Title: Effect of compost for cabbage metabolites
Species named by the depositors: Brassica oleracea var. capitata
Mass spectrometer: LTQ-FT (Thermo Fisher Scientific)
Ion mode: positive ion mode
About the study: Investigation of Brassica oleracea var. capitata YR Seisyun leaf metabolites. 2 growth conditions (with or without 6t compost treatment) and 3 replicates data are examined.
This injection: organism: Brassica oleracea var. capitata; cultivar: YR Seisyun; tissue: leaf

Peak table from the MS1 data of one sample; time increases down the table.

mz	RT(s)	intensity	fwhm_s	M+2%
1081.554	208	7.8e3	8	-
313.991	217	1.1e4	17	-
153.998	217	8.0e3	24	-
609.238	218	3.9e4	9	-
540.947	218	3.4e4	10	-
810.340	218	2.9e4	9	-
1362.265	218	2.6e4	30	-
154.001	218	1.9e4	10	-
304.648	218	1.5e4	8	-
269.948	218	1.1e4	12	-
1120.730	218	1.1e4	55	-
309.986	218	1.0e4	10	-
154.999	218	9.7e3	11	-
570.326	218	8.4e3	10	-
377.041	219	1.8e4	10	-
265.954	221	3.7e4	10	-
818.398	221	1.7e4	6	-
236.184	222	3.2e4	11	-
304.641	229	5.0e4	21	-
1360.761	229	3.7e4	8	-
1114.553	229	2.4e4	20	-
304.646	229	2.2e4	8	-
405.209	229	2.1e4	8	-
641.271	229	2.0e4	30	-
304.636	229	1.6e4	29	-
1362.767	229	1.5e4	17	-
1080.554	229	1.5e4	20	-
376.034	229	1.4e4	45	-
405.460	229	1.4e4	29	-
405.201	229	1.4e4	8	-
265.952	229	1.3e4	8	-
657.266	229	1.1e4	29	-
551.352	229	1.1e4	8	-
561.843	229	1.1e4	134	-
608.274	229	8.4e3	19	-
154.998	229	7.9e3	22	-
1118.723	231	4.6e4	30	-
625.276	231	3.8e4	22	-
540.612	231	3.6e4	8	-
405.196	231	3.2e4	8	-
304.634	231	2.7e4	8	-
380.032	231	2.5e4	16	-
834.408	231	2.3e4	8	-
405.447	231	2.2e4	8	-
269.948	231	1.6e4	8	-
579.270	231	1.4e4	10	-
153.998	231	1.4e4	8	-
405.451	231	1.3e4	7	-
154.000	231	1.1e4	15	-
570.325	231	1.1e4	5	-
818.898	231	1.0e4	8	-
1220.567	231	9.5e3	8	-
818.369	231	9.1e3	7	-
1081.223	231	8.8e3	8	-
626.344	231	8.7e3	9	-
265.954	232	2.9e4	9	-
609.230	240	9.1e3	33	-
154.001	240	8.2e3	9	-
309.005	249	3.5e4	21	-
380.032	254	2.7e4	38	-
540.612	256	4.9e4	9	-
609.238	256	3.5e4	7	-
1360.764	256	3.2e4	7	-
405.196	256	2.7e4	7	-
1115.556	256	2.6e4	9	-
1362.264	256	2.6e4	15	-
311.992	256	2.5e4	10	-
405.210	256	2.4e4	7	-
405.447	256	2.1e4	7	-
834.409	256	1.9e4	9	-
269.948	256	1.7e4	9	-
405.461	256	1.7e4	7	-
405.201	256	1.6e4	7	-
307.989	256	1.5e4	10	-
657.266	256	1.4e4	12	-
154.001	256	1.3e4	6	-
570.326	256	1.3e4	9	-
1362.763	256	1.3e4	14	-
626.279	256	1.2e4	14	-
818.898	256	1.2e4	7	-
313.991	256	1.1e4	12	-
1102.620	256	1.1e4	18	-
551.352	256	1.0e4	12	-
405.452	256	9.4e3	12	-
203.096	256	9.2e3	6	-
309.986	256	9.0e3	9	-
611.263	256	8.9e3	15	-
609.229	256	8.3e3	14	-
829.390	256	8.1e3	10	-
1080.221	256	8.1e3	12	-
154.999	256	7.9e3	14	-
304.643	258	2.9e4	12	-
311.001	263	4.5e4	16	-
269.948	275	9.3e3	32	-
304.642	276	4.5e4	8	-
310.002	276	2.9e4	6	-
540.613	276	2.5e4	24	-
810.340	276	2.1e4	25	-
154.000	276	1.7e4	15	-
834.410	276	1.5e4	15	-
377.043	276	1.2e4	9	-
405.461	276	1.1e4	21	-
307.989	276	1.1e4	8	-
313.992	276	9.9e3	9	-
309.986	276	8.5e3	9	-
311.001	279	4.7e4	6	-
1123.649	281	2.6e4	13	-
1101.671	285	4.4e4	15	-
236.184	285	4.2e4	32	-
312.998	285	1.7e4	20	-
541.282	285	1.0e4	13	-
265.954	291	4.3e4	39	-
236.184	291	3.5e4	7	-
235.176	291	3.1e4	10	-
313.992	291	1.1e4	13	-
154.001	291	1.1e4	24	-
818.397	291	8.8e3	9	-
153.998	291	8.3e3	10	-
304.641	293	2.8e4	15	-
311.002	305	3.2e4	6	-
380.032	306	2.1e4	21	-
267.951	308	4.3e4	9	-
540.612	308	4.3e4	9	-
304.642	308	3.9e4	12	-
405.210	308	1.8e4	10	-
154.001	308	1.4e4	9	-
1362.767	308	1.2e4	13	-
309.986	308	8.9e3	13	-
818.414	310	4.3e4	13	-
235.176	310	2.6e4	10	-
405.196	310	2.3e4	10	-
304.634	310	2.3e4	11	-
405.447	310	1.5e4	11	-
834.409	310	1.4e4	12	-
311.988	310	1.4e4	10	-
405.201	310	1.1e4	12	-
269.948	310	1.0e4	12	-
818.397	310	1.0e4	10	-
1104.707	310	1.0e4	25	-
313.992	310	9.1e3	15	-
541.282	310	8.6e3	6	-
153.998	310	8.5e3	10	-
265.954	312	3.5e4	7	-
540.947	312	1.8e4	12	-
1102.619	312	1.1e4	43	-
376.028	312	8.8e3	13	-
1080.888	312	7.9e3	13	-
810.844	315	9.6e3	18	-
376.039	319	5.0e4	7	-
1124.723	319	1.0e4	18	-
265.954	327	3.9e4	18	-
311.992	327	1.3e4	15	-
1080.552	327	1.2e4	6	-
541.282	327	1.0e4	8	-
154.001	327	9.8e3	17	-
1336.875	327	9.4e3	276	-
818.397	327	9.2e3	12	-
810.339	333	1.7e4	21	-
235.179	341	4.7e4	8	-
818.414	341	3.9e4	8	-
304.641	341	3.3e4	14	-
235.176	341	3.0e4	8	-
540.612	341	2.9e4	9	-
304.634	341	2.1e4	8	-
312.998	341	2.0e4	10	-
405.196	341	1.9e4	6	-
812.421	341	1.7e4	6	-
405.447	341	1.7e4	6	-
311.992	341	1.6e4	6	-
1101.623	341	1.3e4	25	24
376.033	341	1.3e4	39	-
311.988	341	1.1e4	6	-
1495.763	341	1.1e4	11	-
1080.886	341	1.0e4	6	-
818.398	341	9.1e3	23	-
153.998	341	8.0e3	8	-
380.032	342	1.9e4	32	-
311.999	342	9.7e3	6	-
1081.223	349	7.8e3	21	-
267.951	353	4.7e4	22	-
265.954	353	4.4e4	23	-
609.238	353	4.1e4	14	-
540.614	353	3.3e4	5	-
154.001	353	2.1e4	15	-
834.412	353	1.7e4	9	-
154.999	353	1.2e4	7	-
811.442	353	1.2e4	14	-
819.418	353	1.2e4	14	-
309.986	353	1.1e4	9	-
626.281	353	1.1e4	11	-
269.948	353	1.0e4	23	-
311.001	354	4.2e4	9	-
154.001	359	9.5e3	20	-
380.031	373	4.1e4	15	-
885.247	373	2.5e4	7	-
327.114	373	1.6e4	7	-
223.506	374	9.7e3	17	-
361.134	376	2.2e4	12	-
147.075	376	1.0e4	12	-
147.076	377	3.0e4	20	-
